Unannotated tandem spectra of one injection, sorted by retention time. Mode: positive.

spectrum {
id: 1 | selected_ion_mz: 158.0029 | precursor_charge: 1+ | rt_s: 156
# mz	RelativeIntensity (%)
78.9972	10
97.0076	39
106.9919	47
125.0025	100
}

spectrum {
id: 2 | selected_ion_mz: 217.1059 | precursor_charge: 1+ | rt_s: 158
# mz	RelativeIntensity (%)
55.0547	3
83.0492	6
84.9599	5
85.0648	1
89.0231	1
89.0598	5
101.0598	6
111.0440	25
127.0752	2
129.0546	8
129.1020	3
149.0120	2
155.0703	37
156.0739	2
171.1127	3
173.0809	35
174.0843	1
182.9357	2
191.9410	4
194.9430	2
198.0015	1
198.1493	1
199.0967	4
200.1280	3
200.9466	3
217.1053	100
}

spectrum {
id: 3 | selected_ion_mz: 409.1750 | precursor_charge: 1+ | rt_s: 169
# mz	RelativeIntensity (%)
191.0598	3
207.0536	6
247.0845	14
265.0950	3
305.1264	17
363.1691	100
364.1722	6
368.8859	5
}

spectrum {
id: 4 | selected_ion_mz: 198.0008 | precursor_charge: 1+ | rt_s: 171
# mz	RelativeIntensity (%)
84.9598	3
106.9919	5
125.0025	11
156.9744	8
158.0029	6
174.9849	100
179.9901	4
198.0008	36
}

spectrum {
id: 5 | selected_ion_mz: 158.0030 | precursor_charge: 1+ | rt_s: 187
# mz	RelativeIntensity (%)
78.9972	10
97.0076	40
106.9920	48
125.0026	100
}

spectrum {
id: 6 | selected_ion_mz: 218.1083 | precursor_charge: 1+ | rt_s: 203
# mz	RelativeIntensity (%)
56.9653	11
84.9599	32
88.9526	7
95.0491	4
105.0337	21
131.0015	7
149.0124	35
154.9418	7
162.9204	4
163.9626	8
167.0227	4
172.9529	22
177.0072	19
180.9314	10
182.9360	11
190.9637	4
191.9415	25
194.9437	14
197.0125	8
199.9970	11
200.0707	3
200.1282	100
200.9261	7
200.9473	9
201.1311	4
208.9550	3
218.1084	70
}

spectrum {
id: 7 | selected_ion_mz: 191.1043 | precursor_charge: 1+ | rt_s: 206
# mz	RelativeIntensity (%)
56.9653	7
84.9598	100
88.9527	5
102.9704	17
116.9662	4
120.9808	10
128.0193	28
139.9824	4
143.9967	5
146.0295	5
161.9582	7
163.0278	6
167.9774	7
169.0402	6
170.9632	6
175.9559	9
176.9386	6
176.9542	17
177.9519	6
184.9599	4
185.9596	9
186.9568	4
191.1043	21
}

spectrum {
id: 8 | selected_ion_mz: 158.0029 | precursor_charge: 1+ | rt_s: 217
# mz	RelativeIntensity (%)
78.9972	8
97.0076	40
106.9920	46
125.0025	100
}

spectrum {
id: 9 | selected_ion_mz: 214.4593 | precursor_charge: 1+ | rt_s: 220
# mz	RelativeIntensity (%)
56.9652	5
84.9598	100
86.0965	3
102.9703	19
120.9810	7
126.0548	3
130.9332	5
132.9027	5
158.9279	53
176.9384	97
186.9226	8
191.9410	5
193.9459	15
194.9488	29
200.9469	3
204.9334	47
}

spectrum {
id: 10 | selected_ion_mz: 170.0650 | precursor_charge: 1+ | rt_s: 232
# mz	RelativeIntensity (%)
56.9652	8
72.0447	4
84.9599	20
86.9559	11
86.9639	8
87.9558	7
88.9527	100
89.0709	5
97.0077	16
102.9701	4
106.9632	23
118.0351	3
120.0238	9
124.9737	10
128.0194	5
129.9790	3
130.0081	16
146.0299	7
147.9900	7
148.0184	24
152.0703	4
}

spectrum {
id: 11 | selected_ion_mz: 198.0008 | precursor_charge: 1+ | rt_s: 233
# mz	RelativeIntensity (%)
84.9598	5
97.0077	4
106.9920	12
125.0026	28
156.9744	8
158.0030	13
174.9850	100
175.9557	3
176.0133	8
179.9902	4
198.0009	38
}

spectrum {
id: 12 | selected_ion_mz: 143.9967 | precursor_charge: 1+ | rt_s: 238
# mz	RelativeIntensity (%)
56.9652	7
70.0128	5
79.0180	30
84.9598	100
88.0231	15
97.0076	3
102.9702	18
120.0235	13
120.9808	6
121.9661	5
122.0191	7
}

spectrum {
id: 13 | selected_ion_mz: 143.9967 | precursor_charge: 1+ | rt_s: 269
# mz	RelativeIntensity (%)
56.9652	9
70.0129	9
79.0180	55
84.9598	100
86.0965	4
88.0232	25
97.0076	3
98.0964	3
102.9702	22
120.0236	11
120.9808	8
121.9661	8
122.0192	8
}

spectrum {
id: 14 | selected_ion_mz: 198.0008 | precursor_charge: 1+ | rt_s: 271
# mz	RelativeIntensity (%)
84.9598	10
97.0076	7
106.9919	17
125.0026	44
156.9743	7
158.0029	22
174.9850	100
175.9555	7
176.0133	14
179.9906	3
184.9613	4
198.0009	37
}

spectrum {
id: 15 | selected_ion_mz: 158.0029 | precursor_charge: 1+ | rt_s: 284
# mz	RelativeIntensity (%)
78.9971	8
97.0076	40
102.0913	5
106.9919	41
125.0024	100
}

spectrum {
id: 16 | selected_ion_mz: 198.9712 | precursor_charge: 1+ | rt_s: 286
# mz	RelativeIntensity (%)
74.0967	5
78.9972	3
84.9597	15
97.0076	17
102.9702	3
106.9919	44
125.0025	100
156.9743	3
158.0029	50
174.9849	35
175.9556	10
175.9848	3
176.0131	27
176.9807	10
184.9606	5
}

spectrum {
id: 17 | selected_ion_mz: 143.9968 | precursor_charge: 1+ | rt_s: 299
# mz	RelativeIntensity (%)
56.9652	13
70.0128	16
79.0180	97
84.9597	100
86.0965	5
88.0231	40
98.0964	4
102.9702	22
120.0235	9
120.9808	10
121.9661	13
122.0191	9
}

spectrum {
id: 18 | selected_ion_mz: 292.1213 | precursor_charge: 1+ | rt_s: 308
# mz	RelativeIntensity (%)
56.9653	9
84.9598	8
90.9766	9
133.0647	7
225.1156	4
232.9286	4
233.9163	14
242.9226	11
243.1264	38
250.9382	4
253.9113	4
261.1367	18
262.9191	6
269.1056	25
287.1161	100
288.1194	8
}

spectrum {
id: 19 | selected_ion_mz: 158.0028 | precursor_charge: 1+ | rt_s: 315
# mz	RelativeIntensity (%)
78.9972	8
84.9597	4
97.0076	39
102.0913	3
106.9920	42
112.1120	4
125.0025	100
}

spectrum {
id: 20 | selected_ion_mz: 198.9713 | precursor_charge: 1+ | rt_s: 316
# mz	RelativeIntensity (%)
74.0966	8
84.9598	19
97.0076	16
100.0756	3
106.9919	46
125.0025	100
158.0029	48
163.9627	4
174.9849	26
175.9556	11
176.0131	27
176.9807	8
184.9608	5
}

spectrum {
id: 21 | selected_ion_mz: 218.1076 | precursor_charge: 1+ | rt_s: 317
# mz	RelativeIntensity (%)
56.9653	10
57.0703	3
84.9598	18
87.0439	4
88.9525	4
95.0491	6
102.9704	4
105.0336	30
131.0016	6
135.0796	3
149.0119	21
154.9413	14
162.9211	3
163.9624	6
167.0231	3
172.9535	38
172.9664	6
176.9698	3
177.0072	12
180.9313	12
183.9411	11
190.9636	10
194.9436	3
197.0122	12
199.9971	3
200.0704	3
200.1281	100
200.9274	3
208.9268	4
215.0225	3
218.1081	99
}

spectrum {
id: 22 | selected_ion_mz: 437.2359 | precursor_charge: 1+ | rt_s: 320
# mz	RelativeIntensity (%)
123.1172	5
199.1698	3
217.0521	3
227.1997	4
254.7636	3
350.8763	12
360.8610	4
368.8836	22
378.8710	55
380.3170	3
386.8943	3
391.1460	5
396.8818	18
437.2404	100
}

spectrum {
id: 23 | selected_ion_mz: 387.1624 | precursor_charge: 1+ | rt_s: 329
# mz	RelativeIntensity (%)
56.9653	10
89.0597	39
119.0856	4
133.0859	29
136.9222	9
154.9321	32
172.9426	86
177.1122	10
190.9532	69
232.9275	11
250.9387	4
318.9044	23
323.1194	39
336.9151	14
341.1309	100
342.1349	11
346.8987	35
359.1419	9
364.9105	26
371.2284	11
}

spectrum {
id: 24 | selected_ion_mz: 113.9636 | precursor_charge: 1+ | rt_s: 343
# mz	RelativeIntensity (%)
62.0241	4
71.0293	100
72.9373	7
80.0345	18
100.0243	4
}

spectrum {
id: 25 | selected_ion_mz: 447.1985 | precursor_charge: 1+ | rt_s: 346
# mz	RelativeIntensity (%)
133.0648	17
149.0598	8
383.1565	5
401.1669	39
402.1695	6
419.1776	100
420.1805	5
437.1881	9
}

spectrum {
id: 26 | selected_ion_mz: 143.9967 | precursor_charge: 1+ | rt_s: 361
# mz	RelativeIntensity (%)
56.9652	12
70.0128	18
79.0180	100
84.9597	39
86.0965	4
88.0231	41
98.0964	3
102.9702	9
120.9807	4
121.9660	17
122.0191	3
}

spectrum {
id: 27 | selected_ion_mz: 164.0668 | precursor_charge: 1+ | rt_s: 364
# mz	RelativeIntensity (%)
56.9652	7
72.9371	4
82.0137	14
84.9597	8
100.0243	100
105.0334	13
111.0202	5
113.9637	18
118.0349	41
121.0646	11
123.0402	6
131.9742	9
136.0758	5
140.0298	8
146.0808	4
148.0863	4
164.0704	7
}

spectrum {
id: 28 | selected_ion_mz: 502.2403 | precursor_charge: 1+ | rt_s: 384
# mz	RelativeIntensity (%)
69.0053	3
71.0039	3
81.0696	4
86.0965	3
87.0444	5
133.0860	4
187.1401	4
379.1620	5
397.1710	13
415.1818	100
416.1870	7
433.1935	97
433.2477	7
434.1938	6
436.8548	4
438.8241	5
451.2043	8
}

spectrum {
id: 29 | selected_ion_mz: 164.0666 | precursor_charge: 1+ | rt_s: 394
# mz	RelativeIntensity (%)
56.9653	6
72.9375	8
82.0137	11
84.9599	6
100.0243	100
101.0253	7
105.0334	18
107.0604	7
113.9636	21
118.0348	36
121.0647	22
123.0404	3
131.9744	10
140.0296	5
}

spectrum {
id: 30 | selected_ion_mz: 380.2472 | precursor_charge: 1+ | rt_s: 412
# mz	RelativeIntensity (%)
89.0597	20
133.0855	10
195.1226	15
321.2094	46
322.2116	4
339.2206	100
340.2245	8
357.2313	58
358.2355	7
375.2412	5
}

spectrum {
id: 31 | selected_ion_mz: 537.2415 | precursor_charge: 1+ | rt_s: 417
# mz	RelativeIntensity (%)
81.0700	5
123.1167	12
199.0212	100
321.1304	83
323.1093	3
368.1316	63
369.1328	4
443.2422	9
490.2401	27
537.2424	37
}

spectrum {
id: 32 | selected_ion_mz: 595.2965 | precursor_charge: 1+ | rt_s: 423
# mz	RelativeIntensity (%)
89.0597	6
280.3211	4
287.0345	16
305.0451	25
475.1921	14
549.2641	42
567.2761	100
568.2762	16
}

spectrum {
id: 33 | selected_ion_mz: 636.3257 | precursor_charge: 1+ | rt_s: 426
# mz	RelativeIntensity (%)
184.0734	21
287.0368	7
305.0454	17
475.1880	9
549.2661	47
550.2709	4
567.2764	100
568.2785	14
}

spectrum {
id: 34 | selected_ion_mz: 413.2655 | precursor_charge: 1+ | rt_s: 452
# mz	RelativeIntensity (%)
55.8832	5
66.2064	5
67.5187	5
78.7350	6
84.0812	20
140.3455	6
413.2663	100
}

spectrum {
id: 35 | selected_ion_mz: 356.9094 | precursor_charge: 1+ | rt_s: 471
# mz	RelativeIntensity (%)
90.9767	100
220.9348	59
288.9215	21
320.8597	9
}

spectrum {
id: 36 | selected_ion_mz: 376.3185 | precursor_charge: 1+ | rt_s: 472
# mz	RelativeIntensity (%)
87.0438	3
90.9767	3
118.9466	3
140.1521	3
227.2014	15
299.1857	3
376.3185	100
}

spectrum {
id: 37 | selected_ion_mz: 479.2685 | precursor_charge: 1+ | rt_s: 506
# mz	RelativeIntensity (%)
54.9284	3
62.8906	3
79.0859	4
87.0884	3
107.8644	3
329.1177	4
395.3829	4
431.9594	3
446.7739	4
474.1417	4
479.2674	100
}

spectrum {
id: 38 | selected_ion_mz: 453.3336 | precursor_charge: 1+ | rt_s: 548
# mz	RelativeIntensity (%)
80.9481	12
99.0999	6
159.9320	6
161.9568	6
187.0361	100
194.0433	6
222.9592	6
296.7604	6
414.7549	8
453.3317	28
}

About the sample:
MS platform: Q Exactive
Study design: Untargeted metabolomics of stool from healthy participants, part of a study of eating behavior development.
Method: C18 RP-UHPLC, Q Exactive, positive mode
Run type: blank
Title: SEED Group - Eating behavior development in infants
